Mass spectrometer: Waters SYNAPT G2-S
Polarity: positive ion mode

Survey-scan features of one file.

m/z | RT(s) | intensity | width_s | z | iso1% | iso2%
139.0504 | 764 | 8.3e2 | 133 | - | - | -
176.8762 | 764 | 7.2e2 | 57 | - | - | -
239.1142 | 764 | 6.4e2 | 53 | - | - | -
160.9015 | 764 | 5.4e2 | 181 | - | - | -
298.1876 | 764 | 5.3e2 | 53 | - | - | -
292.1900 | 764 | 4.0e2 | 25 | - | - | -
182.9893 | 764 | 3.6e2 | 65 | - | - | -
601.3364 | 767 | 8.7e2 | 35 | - | - | -
445.2627 | 767 | 5.4e2 | 61 | - | - | -
489.2896 | 767 | 4.7e2 | 44 | - | - | -
431.2300 | 767 | 4.1e2 | 25 | - | - | -
303.1718 | 767 | 3.6e2 | 28 | - | - | -
652.4091 | 767 | 2.9e2 | 45 | - | - | -
250.0935 | 772 | 1.5e3 | 24 | - | - | -
166.0623 | 772 | 1.0e3 | 17 | - | - | -
399.1428 | 772 | 8.8e2 | 15 | - | - | -
158.9507 | 772 | 8.1e2 | 20 | - | - | -
210.0893 | 772 | 7.1e2 | 25 | - | - | -
503.1059 | 772 | 4.9e2 | 68 | - | - | -
346.0548 | 772 | 4.7e2 | 17 | - | - | -
324.9873 | 772 | 2.7e2 | 48 | - | - | -
146.9816 | 775 | 1.4e3 | 20 | - | - | -
401.2366 | 775 | 7.2e2 | 246 | - | - | -
163.0755 | 775 | 5.9e2 | 72 | - | - | -
196.8791 | 775 | 4.9e2 | 68 | - | - | -
208.1324 | 775 | 3.6e2 | 64 | - | - | -
306.3068 | 775 | 3.4e2 | 130 | - | - | -
371.0627 | 775 | 3.4e2 | 81 | - | - | -
297.2164 | 779 | 1.1e3 | 210 | - | - | -
226.1434 | 779 | 1.0e3 | 153 | - | - | -
664.4543 | 779 | 7.7e2 | 45 | - | - | -
290.1750 | 779 | 5.2e2 | 126 | - | - | -
120.9824 | 779 | 4.0e2 | 100 | - | - | -
221.0842 | 779 | 3.8e2 | 28 | - | - | -
562.2692 | 779 | 3.5e2 | 25 | - | - | -
477.2969 | 779 | 3.2e2 | 61 | - | - | -
164.0916 | 779 | 2.9e2 | 98 | - | - | -
206.1264 | 779 | 2.7e2 | 40 | - | - | -
424.3636 | 779 | 2.6e2 | 32 | - | - | -
221.1395 | 779 | 2.4e2 | 40 | - | - | -
283.0437 | 784 | 7.1e2 | 52 | - | - | -
418.0445 | 784 | 6.1e2 | 60 | - | - | -
219.1876 | 784 | 4.1e2 | 36 | - | - | -
590.2992 | 784 | 3.0e2 | 25 | - | - | -
112.8959 | 784 | 3.0e2 | 43 | - | - | -
283.2611 | 784 | 2.9e2 | 40 | - | - | -
242.2865 | 784 | 2.8e2 | 23 | - | - | -
181.1336 | 784 | 2.4e2 | 37 | - | - | -
350.1692 | 784 | 2.3e2 | 28 | - | - | -
688.2049 | 787 | 9.4e2 | 65 | - | - | -
111.0924 | 787 | 5.5e2 | 213 | - | - | -
195.1573 | 787 | 5.5e2 | 93 | - | - | -
191.1389 | 787 | 3.9e2 | 35 | - | - | -
171.9770 | 787 | 3.4e2 | 45 | - | - | -
175.1331 | 787 | 3.2e2 | 28 | - | - | -
564.3560 | 787 | 2.6e2 | 28 | - | - | -
144.1028 | 792 | 8.5e2 | 28 | - | - | -
537.1643 | 792 | 5.7e2 | 52 | - | - | -
224.1639 | 792 | 4.6e2 | 105 | - | - | -
538.1619 | 792 | 4.0e2 | 65 | - | - | -
354.2844 | 792 | 4.0e2 | 96 | - | - | -
369.3814 | 792 | 3.1e2 | 45 | - | - | -
149.0957 | 792 | 3.0e2 | 40 | - | - | -
140.9487 | 792 | 2.3e2 | 45 | - | - | -
252.1957 | 795 | 5.7e2 | 186 | - | - | -
613.1847 | 795 | 5.6e2 | 33 | - | - | -
313.1830 | 795 | 4.1e2 | 57 | - | - | -
701.4090 | 795 | 3.8e2 | 90 | - | - | -
119.0888 | 795 | 2.9e2 | 53 | - | - | -
219.0504 | 800 | 6.8e2 | 121 | - | - | -
181.1584 | 800 | 4.8e2 | 280 | - | - | -
197.1294 | 800 | 3.3e2 | 28 | - | - | -
721.5084 | 804 | 1.2e3 | 28 | - | - | -
345.0768 | 804 | 8.4e2 | 23 | - | - | -
253.1430 | 804 | 5.4e2 | 243 | - | - | -
710.2029 | 804 | 4.1e2 | 121 | - | - | -
239.1500 | 804 | 4.1e2 | 45 | - | - | -
246.1825 | 804 | 4.0e2 | 53 | - | - | -
513.4189 | 804 | 2.1e2 | 28 | - | - | -
837.2383 | 807 | 8.4e2 | 65 | - | - | -
569.8224 | 807 | 6.7e2 | 20 | - | - | -
371.3244 | 807 | 5.2e2 | 120 | - | - | -
401.0348 | 807 | 4.1e2 | 28 | - | - | -
227.1470 | 807 | 2.1e2 | 28 | - | - | -
836.2473 | 812 | 8.2e2 | 40 | - | - | -
612.1710 | 812 | 7.2e2 | 41 | - | - | -
294.2066 | 812 | 5.3e2 | 133 | - | - | -
309.1862 | 812 | 5.3e2 | 56 | - | - | -
176.8740 | 812 | 4.5e2 | 61 | - | - | -
164.1053 | 812 | 4.3e2 | 52 | - | - | -
170.1373 | 812 | 4.2e2 | 161 | - | - | -
168.0485 | 812 | 4.0e2 | 73 | - | - | -
503.1095 | 812 | 4.0e2 | 33 | - | - | -
403.0690 | 812 | 3.8e2 | 76 | - | - | -
151.0981 | 812 | 3.0e2 | 65 | - | - | -
124.0874 | 815 | 1.1e3 | 73 | - | - | -
297.1443 | 815 | 9.5e2 | 161 | - | - | -
241.2354 | 815 | 7.9e2 | 133 | - | - | -
356.9883 | 815 | 6.6e2 | 149 | - | - | -
307.2009 | 815 | 5.6e2 | 129 | - | - | -
251.0472 | 815 | 3.5e2 | 23 | - | - | -
176.1063 | 815 | 2.8e2 | 28 | - | - | -
234.1839 | 815 | 2.1e2 | 21 | - | - | -
161.0242 | 820 | 1.5e3 | 178 | - | - | -
375.0979 | 820 | 8.5e2 | 108 | - | - | -
184.9933 | 820 | 8.4e2 | 105 | - | - | -
279.0110 | 820 | 8.1e2 | 138 | - | - | -
419.0437 | 820 | 7.1e2 | 89 | - | - | -
751.2321 | 820 | 5.7e2 | 45 | - | - | -
122.9569 | 820 | 5.1e2 | 198 | - | - | -
265.0405 | 820 | 4.8e2 | 32 | - | - | -
208.1326 | 820 | 3.9e2 | 17 | - | - | -
170.1175 | 820 | 3.9e2 | 88 | - | - | -
225.1960 | 820 | 3.8e2 | 85 | - | - | -
163.0753 | 820 | 3.7e2 | 93 | - | - | -
371.1051 | 820 | 3.4e2 | 28 | - | - | -
506.3142 | 820 | 3.3e2 | 48 | - | - | -
365.0490 | 820 | 3.1e2 | 96 | - | - | -
495.0231 | 820 | 3.0e2 | 88 | - | - | -
462.2877 | 820 | 2.4e2 | 28 | - | - | -
245.0273 | 824 | 1.3e3 | 68 | - | - | -
762.2056 | 824 | 1.1e3 | 25 | - | - | -
145.0499 | 824 | 1.0e3 | 20 | - | - | -
265.0331 | 824 | 9.7e2 | 25 | - | - | -
298.0232 | 824 | 8.7e2 | 116 | - | - | -
132.1023 | 824 | 7.8e2 | 136 | - | - | -
191.1159 | 824 | 7.3e2 | 17 | - | - | -
163.0604 | 824 | 5.2e2 | 25 | - | - | -
328.2058 | 824 | 4.0e2 | 45 | - | - | -
163.9885 | 824 | 3.8e2 | 125 | - | - | -
311.2028 | 824 | 3.3e2 | 150 | - | - | -
118.0652 | 824 | 3.1e2 | 56 | - | - | -
292.1885 | 824 | 3.1e2 | 69 | - | - | -
173.1303 | 824 | 2.6e2 | 35 | - | - | -
351.0925 | 828 | 4.5e2 | 85 | - | - | -
120.1022 | 828 | 3.2e2 | 45 | - | - | -
307.0473 | 832 | 8.6e2 | 201 | - | - | -
206.0355 | 832 | 8.4e2 | 72 | - | - | -
195.1236 | 832 | 4.8e2 | 85 | - | - | -
357.0708 | 832 | 4.2e2 | 36 | - | - | -
407.3375 | 832 | 3.9e2 | 153 | - | - | -
119.0887 | 832 | 3.6e2 | 76 | - | - | -
191.1408 | 832 | 3.5e2 | 32 | - | - | -
204.1124 | 832 | 3.4e2 | 73 | - | - | -
254.1413 | 832 | 3.3e2 | 69 | - | - | -
399.2489 | 832 | 3.3e2 | 110 | - | - | -
154.1233 | 832 | 2.9e2 | 88 | - | - | -
600.4633 | 832 | 2.9e2 | 154 | - | - | -
161.0611 | 832 | 2.2e2 | 23 | - | - | -
399.0352 | 835 | 1.4e3 | 158 | - | - | -
836.2253 | 835 | 9.2e2 | 73 | - | - | -
418.0470 | 835 | 7.0e2 | 76 | - | - | -
195.0140 | 835 | 6.2e2 | 230 | - | - | -
326.9644 | 835 | 5.4e2 | 36 | - | - | -
219.1870 | 835 | 4.3e2 | 25 | - | - | -
327.0778 | 835 | 4.2e2 | 125 | - | - | -
375.9977 | 835 | 3.6e2 | 28 | - | - | -
430.0879 | 835 | 3.1e2 | 41 | - | - | -
184.0937 | 835 | 3.1e2 | 43 | - | - | -
308.0472 | 840 | 5.3e2 | 32 | - | - | -
125.1075 | 840 | 4.7e2 | 45 | - | - | -
363.3088 | 840 | 4.1e2 | 36 | - | - | -
181.1339 | 840 | 3.4e2 | 48 | - | - | -
432.2767 | 840 | 3.4e2 | 36 | - | - | -
710.2062 | 840 | 3.3e2 | 25 | - | - | -
139.9511 | 840 | 3.2e2 | 68 | - | - | -
381.0244 | 840 | 2.8e2 | 28 | - | - | -
296.1704 | 844 | 1.1e3 | 186 | - | - | -
688.1922 | 844 | 9.6e2 | 61 | - | - | -
224.1286 | 844 | 7.9e2 | 153 | - | - | -
144.9823 | 844 | 6.8e2 | 178 | - | - | -
220.9907 | 844 | 6.6e2 | 141 | - | - | -
445.2611 | 844 | 5.9e2 | 133 | - | - | -
283.0117 | 844 | 5.6e2 | 210 | - | - | -
153.0913 | 844 | 4.3e2 | 165 | - | - | -
130.0875 | 844 | 3.1e2 | 40 | - | - | -
133.1017 | 844 | 2.8e2 | 53 | - | - | -
237.1606 | 848 | 4.3e2 | 121 | - | - | -
193.1568 | 848 | 3.3e2 | 25 | - | - | -
200.1294 | 848 | 3.1e2 | 28 | - | - | -
133.0976 | 852 | 8.5e2 | 45 | - | - | -
121.0400 | 852 | 7.9e2 | 308 | - | - | -
663.4572 | 852 | 7.7e2 | 36 | - | - | -
359.1229 | 852 | 5.8e2 | 105 | - | - | -
237.1959 | 852 | 5.1e2 | 291 | - | - | -
268.9780 | 852 | 3.6e2 | 88 | - | - | -
182.9869 | 852 | 3.0e2 | 53 | - | - | -
151.8623 | 852 | 2.7e2 | 68 | - | - | -
402.0969 | 852 | 2.6e2 | 28 | - | - | -
136.0632 | 852 | 2.6e2 | 32 | - | - | -
233.9548 | 857 | 7.7e2 | 134 | - | - | -
608.3854 | 857 | 4.4e2 | 56 | - | - | -
206.1265 | 857 | 3.1e2 | 33 | - | - | -
182.9961 | 857 | 2.4e2 | 20 | - | - | -
158.0930 | 860 | 7.5e2 | 41 | - | - | -
309.2195 | 860 | 7.1e2 | 36 | - | - | -
115.0871 | 860 | 5.7e2 | 36 | - | - | -
342.0130 | 860 | 4.7e2 | 43 | - | - | -
135.0803 | 860 | 4.0e2 | 101 | - | - | -
170.1292 | 860 | 3.9e2 | 52 | - | - | -
